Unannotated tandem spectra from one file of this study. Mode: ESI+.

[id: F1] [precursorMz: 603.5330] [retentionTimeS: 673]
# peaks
80.2304   57
166.7381   53
172.7352   55
188.2465   56
603.5337   1000

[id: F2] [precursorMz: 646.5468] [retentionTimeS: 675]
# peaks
85.0215   32
86.0763   37
87.9072   44
347.1767   60
375.7488   43
441.2946   181
510.9880   39
591.3937   41
644.7844   46
646.5472   1000

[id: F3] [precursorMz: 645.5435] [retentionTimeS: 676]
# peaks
123.0163   22
133.0860   20
147.8733   20
462.0347   25
645.5436   1000

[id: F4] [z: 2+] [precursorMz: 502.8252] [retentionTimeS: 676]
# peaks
88.1122   310
164.9306   277
266.8777   208
284.8888   607
284.9190   36
288.8589   30
306.8694   171
368.8264   253
382.8640   79
386.8374   1000
404.8474   808

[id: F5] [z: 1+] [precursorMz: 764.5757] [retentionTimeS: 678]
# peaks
88.1120   36
102.1279   1000
105.1173   34
210.0955   36
319.2785   44
422.1663   41
634.0833   40
639.1994   52
693.5903   49

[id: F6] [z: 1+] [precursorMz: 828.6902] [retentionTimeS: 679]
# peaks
69.0700   42
81.0700   45
83.0854   45
184.0732   269
264.2689   58
319.3474   37
349.3461   49
687.6290   1000
688.6265   48

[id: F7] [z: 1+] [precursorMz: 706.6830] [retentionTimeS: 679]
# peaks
59.0608   1000
562.9316   38

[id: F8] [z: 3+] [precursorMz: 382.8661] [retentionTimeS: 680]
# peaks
142.9484   95
164.9303   669
244.8966   72
262.9071   189
266.8785   393
284.8893   1000
346.8438   52
364.8549   50

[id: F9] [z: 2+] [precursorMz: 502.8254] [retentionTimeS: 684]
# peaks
88.1122   233
164.9296   215
266.8786   174
284.8887   466
306.8700   117
368.8260   196
386.8372   1000
404.8477   706

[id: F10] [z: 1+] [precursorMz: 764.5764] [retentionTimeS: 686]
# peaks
63.0331   39
76.0435   42
102.1280   1000
125.0853   47
142.0949   50
297.7281   51

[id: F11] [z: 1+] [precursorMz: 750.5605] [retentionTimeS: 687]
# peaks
88.1122   1000

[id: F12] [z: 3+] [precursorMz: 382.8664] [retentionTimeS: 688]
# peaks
142.9481   78
164.9302   691
244.8962   67
262.9067   183
266.8784   450
284.8889   1000
346.8441   54
364.8555   54

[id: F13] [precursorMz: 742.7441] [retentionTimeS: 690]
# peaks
129.8887   72
172.9608   83
390.2486   73
441.0015   83
510.7663   464
528.7784   1000
546.7889   659

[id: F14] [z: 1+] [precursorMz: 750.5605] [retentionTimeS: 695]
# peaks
88.1122   1000

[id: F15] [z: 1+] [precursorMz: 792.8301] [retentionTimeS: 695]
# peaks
72.0352   61
88.1122   1000
314.6602   68
698.9841   73
705.7192   109
706.9393   70

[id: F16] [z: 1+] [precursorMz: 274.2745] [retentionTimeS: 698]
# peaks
91.3748   41
274.2742   1000

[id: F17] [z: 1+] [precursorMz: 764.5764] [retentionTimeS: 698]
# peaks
74.9595   32
79.9062   35
79.9419   38
95.1289   49
102.1280   1000

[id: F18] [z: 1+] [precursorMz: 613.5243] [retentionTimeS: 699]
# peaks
55.0183   119
64.9773   49
89.0057   105
115.0214   201
143.0166   1000
188.8446   54
197.8080   52
273.7424   57
313.9361   49
407.3841   62

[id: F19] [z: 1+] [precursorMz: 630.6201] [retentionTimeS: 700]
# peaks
55.0183   59
89.0056   31
115.0214   36
140.1836   32
143.0163   556
250.2528   61
262.2530   1000
264.2664   42
280.2629   193
354.3247   33
612.5966   48
630.6203   61

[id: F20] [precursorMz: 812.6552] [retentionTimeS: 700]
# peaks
61.8868   36
69.0698   38
70.9313   32
88.8698   35
175.1053   46
200.0788   47
339.2897   1000
474.3697   365
504.4726   49

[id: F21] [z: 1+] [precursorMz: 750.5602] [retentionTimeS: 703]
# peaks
88.1122   1000

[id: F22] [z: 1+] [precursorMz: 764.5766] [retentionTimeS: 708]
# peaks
88.1121   44
102.1279   1000
120.1218   40
136.9144   35
198.1411   52
362.3389   46
539.4144   53
609.2078   51

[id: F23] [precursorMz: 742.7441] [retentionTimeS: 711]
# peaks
81.8868   91
87.9631   85
243.9341   90
421.5088   85
426.8261   130
487.8391   122
510.7691   348
528.7792   1000
546.7877   621

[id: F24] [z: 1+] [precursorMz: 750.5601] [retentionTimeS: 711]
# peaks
88.1122   1000

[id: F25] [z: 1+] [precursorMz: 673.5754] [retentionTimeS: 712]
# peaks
59.0494   51
63.9446   43
95.0967   43
113.9358   53
185.1093   56
206.8813   48
207.0980   201
283.1505   92
301.8278   49
520.3448   59
673.5731   1000

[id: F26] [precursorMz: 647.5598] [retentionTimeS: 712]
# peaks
55.0727   35
103.9012   37
104.9581   37
117.9606   39
145.0809   39
347.1788   59
362.0250   40
441.2912   228
533.4348   44
585.6383   40
618.2108   42
647.5574   1000

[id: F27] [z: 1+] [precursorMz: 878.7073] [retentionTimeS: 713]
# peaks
98.0030   43
154.0777   47
236.9820   37
298.8848   42
780.6232   44
878.7083   1000

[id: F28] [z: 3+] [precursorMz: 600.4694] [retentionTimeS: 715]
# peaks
133.0859   205
177.1120   119
221.1380   32
284.8887   113
357.6828   31
386.8365   298
404.8479   1000
415.2555   360
516.9302   33
565.5589   50
600.4680   49
613.8079   32
707.0676   35
756.2833   32

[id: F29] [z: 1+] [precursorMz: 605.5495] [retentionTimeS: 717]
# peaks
55.5502   15
68.5756   20
76.3269   19
91.3757   16
111.3646   21
140.4940   21
494.8911   21
516.4205   24
605.5490   1000

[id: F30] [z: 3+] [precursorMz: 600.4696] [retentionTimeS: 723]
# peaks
133.0858   166
164.9301   33
177.1121   160
284.8907   40
382.8667   44
386.8374   301
404.8477   1000
415.2532   384
541.9754   35
600.4689   47

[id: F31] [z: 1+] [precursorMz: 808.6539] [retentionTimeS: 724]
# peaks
89.8837   50
116.9677   118
195.0360   1000
220.9569   51
250.9280   53
264.2685   387
413.9695   61
419.2870   52
494.3585   56
551.8680   65
614.6227   291

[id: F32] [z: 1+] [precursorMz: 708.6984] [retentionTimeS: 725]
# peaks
59.0608   1000
86.0863   33
109.0285   31
175.8533   35
453.7337   38
551.3367   66
569.8546   42

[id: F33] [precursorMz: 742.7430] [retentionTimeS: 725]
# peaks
69.9480   97
123.9500   111
248.8246   97
305.0456   100
410.1503   119
434.3691   102
448.8091   128
510.7656   489
528.7764   1000
546.7861   785
572.1442   133
654.0759   113
670.7603   133

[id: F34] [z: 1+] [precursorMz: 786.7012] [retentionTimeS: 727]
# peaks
55.0445   42
57.0885   31
88.1122   1000
113.8664   47
139.0236   40
184.0736   209
185.2405   40
551.5474   53

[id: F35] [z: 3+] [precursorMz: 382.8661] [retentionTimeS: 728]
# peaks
142.9482   82
164.9301   630
244.8960   73
262.9070   183
266.8782   413
284.8889   1000
346.8458   36
364.8543   55

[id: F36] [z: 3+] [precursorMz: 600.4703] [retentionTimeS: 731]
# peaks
133.0859   155
177.1119   102
284.8885   54
386.8380   277
404.8478   1000
415.2536   262
600.4691   48

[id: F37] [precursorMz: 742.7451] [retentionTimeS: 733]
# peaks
92.0258   74
131.8958   60
209.8242   76
273.1814   80
426.8289   101
433.7024   76
446.3840   87
448.8093   97
510.7663   464
528.7783   1000
546.7883   809
589.5439   81
702.6788   88

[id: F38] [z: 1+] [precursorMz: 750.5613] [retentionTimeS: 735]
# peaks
88.1122   1000

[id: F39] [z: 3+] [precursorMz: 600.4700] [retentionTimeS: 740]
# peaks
133.0856   161
177.1121   111
284.8899   117
386.8380   265
404.8480   1000
415.2538   420
600.4678   37
1162.6116   33
1167.8064   35
1376.3936   39
1711.1483   38

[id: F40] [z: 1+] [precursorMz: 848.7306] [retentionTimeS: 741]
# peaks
165.0781   64
172.2023   41
180.1027   381
848.7285   1000

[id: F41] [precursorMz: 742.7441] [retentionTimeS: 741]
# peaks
78.9731   102
79.9057   90
126.8395   98
142.9484   130
223.7547   89
356.3940   106
414.7794   94
426.8355   108
510.7658   481
528.7777   1000
546.7858   449

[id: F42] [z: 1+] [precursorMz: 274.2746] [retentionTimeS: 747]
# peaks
274.2740   1000

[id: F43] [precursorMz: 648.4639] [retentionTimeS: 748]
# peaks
200.9742   33
264.2691   127
265.2728   71
308.9303   39
336.2218   43
408.8257   39
464.3181   35
648.4612   1000

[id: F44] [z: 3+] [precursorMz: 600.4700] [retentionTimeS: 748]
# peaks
133.0856   207
177.1122   146
221.1382   33
284.8884   62
368.8289   31
386.8367   297
404.8479   1000
415.2548   406
858.1388   35
1154.1226   34
1265.0143   37
1480.5616   38

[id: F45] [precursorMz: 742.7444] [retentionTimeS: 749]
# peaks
57.9255   63
59.0497   101
89.9976   67
105.0038   70
151.1252   72
421.7073   93
426.8287   145
433.2802   94
510.7658   359
528.7788   1000
546.7885   498
718.0266   91

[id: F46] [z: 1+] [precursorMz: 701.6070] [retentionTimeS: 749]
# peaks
59.0494   43
122.1221   44
569.6189   48
701.6065   1000

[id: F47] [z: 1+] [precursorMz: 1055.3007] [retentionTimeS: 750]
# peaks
160.8100   196
169.9618   219
225.0442   250
239.0936   332
273.1767   194
275.9943   266
299.0618   865
300.0602   266
355.0687   1000
356.0717   375
359.0328   296
414.1196   268
416.9532   244
636.4645   244

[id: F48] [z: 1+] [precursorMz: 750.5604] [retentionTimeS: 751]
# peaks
88.1122   1000

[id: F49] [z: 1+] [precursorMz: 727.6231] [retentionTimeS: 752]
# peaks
59.0494   59
117.9619   68
197.8090   71
217.9863   60
463.5366   70
684.4290   73
727.6232   1000

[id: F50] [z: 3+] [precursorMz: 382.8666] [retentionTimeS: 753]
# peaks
142.9482   85
164.9301   686
244.8964   65
262.9068   172
266.8784   450
284.8889   1000
346.8455   42
364.8539   46

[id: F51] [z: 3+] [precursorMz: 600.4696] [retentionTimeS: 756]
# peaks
133.0861   157
177.1123   94
284.8904   93
386.8375   272
404.8476   1000
415.2549   291
600.4719   110

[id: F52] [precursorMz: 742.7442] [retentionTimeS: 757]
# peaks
59.0496   105
60.0470   62
200.9683   73
270.8835   68
426.8315   119
498.6689   93
510.7655   501
528.7776   1000
546.7897   587

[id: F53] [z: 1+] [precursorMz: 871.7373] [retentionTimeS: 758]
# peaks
104.9495   108
139.8630   102
184.0730   110
196.7930   107
254.0470   89
471.0542   96
871.7325   1000

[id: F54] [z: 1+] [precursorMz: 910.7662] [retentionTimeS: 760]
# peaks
87.9222   830
373.9927   1000
438.2415   870
470.6571   841
542.2306   948
590.3205   988

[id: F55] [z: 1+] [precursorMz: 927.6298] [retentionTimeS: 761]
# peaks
82.9606   32
126.0499   32
140.8696   33
184.0734   276
243.7590   36
382.7575   50
505.4154   40
731.5565   64
927.6276   1000

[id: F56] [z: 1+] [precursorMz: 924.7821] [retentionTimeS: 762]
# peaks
369.2381   964
408.1847   977
471.3737   897
697.8832   1000

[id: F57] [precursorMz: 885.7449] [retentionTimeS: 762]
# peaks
61.8969   71
140.0595   98
197.0816   1000
198.0841   733
383.2745   114
385.8197   92
447.3262   118
586.8108   120
624.9369   109
641.0580   106

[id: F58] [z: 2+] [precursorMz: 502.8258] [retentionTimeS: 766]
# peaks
88.1122   311
91.3669   45
164.9298   274
266.8781   198
284.8890   586
306.8712   123
368.8257   214
386.8372   1000
404.8476   687

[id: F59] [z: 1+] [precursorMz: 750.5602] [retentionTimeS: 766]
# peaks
88.1121   1000

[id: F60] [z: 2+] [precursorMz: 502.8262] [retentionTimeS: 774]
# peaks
88.1123   271
164.9304   296
266.8777   165
284.8890   651
284.9190   34
306.8698   89
368.8272   233
386.8372   1000
404.8481   753

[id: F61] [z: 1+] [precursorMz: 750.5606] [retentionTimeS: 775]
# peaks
88.1122   1000

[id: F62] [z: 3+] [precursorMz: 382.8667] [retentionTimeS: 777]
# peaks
142.9483   94
164.9302   645
244.8964   71
262.9069   187
266.8785   405
284.8889   1000
346.8447   39
364.8563   54
382.8643   30

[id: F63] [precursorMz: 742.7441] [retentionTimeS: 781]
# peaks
59.0493   103
77.9733   80
86.0171   89
323.8869   100
426.8316   106
448.8144   118
510.7671   457
528.7783   1000
546.7903   644

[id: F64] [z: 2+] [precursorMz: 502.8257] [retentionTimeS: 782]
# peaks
88.1122   221
91.3741   76
164.9300   232
266.8783   192
284.8889   512
306.8707   104
368.8271   181
386.8374   1000
404.8480   708

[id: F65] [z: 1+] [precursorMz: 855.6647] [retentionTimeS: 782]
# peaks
82.9119   49
84.9286   48
94.9209   62
98.9632   55
100.1295   50
343.1655   77
855.6589   1000

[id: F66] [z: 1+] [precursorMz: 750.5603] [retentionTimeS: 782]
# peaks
88.1122   1000

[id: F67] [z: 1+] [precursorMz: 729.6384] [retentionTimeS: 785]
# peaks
197.8144   72
287.2048   46
396.7686   53
729.6379   1000

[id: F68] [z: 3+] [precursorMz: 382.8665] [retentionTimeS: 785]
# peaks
142.9480   94
164.9301   733
244.8961   60
262.9067   204
266.8782   452
284.8888   1000
346.8447   46
364.8549   64
382.8653   42

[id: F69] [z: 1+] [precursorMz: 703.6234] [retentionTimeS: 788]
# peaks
60.1186   56
63.2312   56
63.2602   60
81.7229   63
91.3741   113
130.3861   79
145.1872   68
160.2786   68
192.4981   61
441.1097   74
703.6217   1000

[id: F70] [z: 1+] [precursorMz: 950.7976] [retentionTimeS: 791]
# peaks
88.1122   1000

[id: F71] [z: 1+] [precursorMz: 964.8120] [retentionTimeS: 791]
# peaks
84.9019   33
85.1012   39
102.1279   1000
264.9487   37
435.2597   40
769.0828   38
955.7776   41

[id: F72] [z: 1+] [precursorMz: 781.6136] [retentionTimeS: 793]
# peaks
56.9422   95
59.0607   492
133.0718   115
136.8466   102
197.0809   1000
395.7743   112
546.8865   123
721.2182   141

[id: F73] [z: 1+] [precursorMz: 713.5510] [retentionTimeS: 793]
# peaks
82.9123   87
109.9563   76
118.0316   93
197.0814   1000
454.4601   94
576.1625   109

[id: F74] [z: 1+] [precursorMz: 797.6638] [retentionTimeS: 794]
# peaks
84.9589   42
126.0877   52
160.8002   49
168.1539   52
476.6812   58
526.5942   50
543.4393   83
797.6641   1000

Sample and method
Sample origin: Homo sapiens
Instrument: Thermo Q Exactive Orbitrap
Preparation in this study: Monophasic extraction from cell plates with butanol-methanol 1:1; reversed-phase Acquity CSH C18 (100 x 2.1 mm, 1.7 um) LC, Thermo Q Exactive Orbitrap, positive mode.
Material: prostate cancer cells
Genotype: wild type control
Extract: butanol-methanol 1:1
Strain: 22Rv1
This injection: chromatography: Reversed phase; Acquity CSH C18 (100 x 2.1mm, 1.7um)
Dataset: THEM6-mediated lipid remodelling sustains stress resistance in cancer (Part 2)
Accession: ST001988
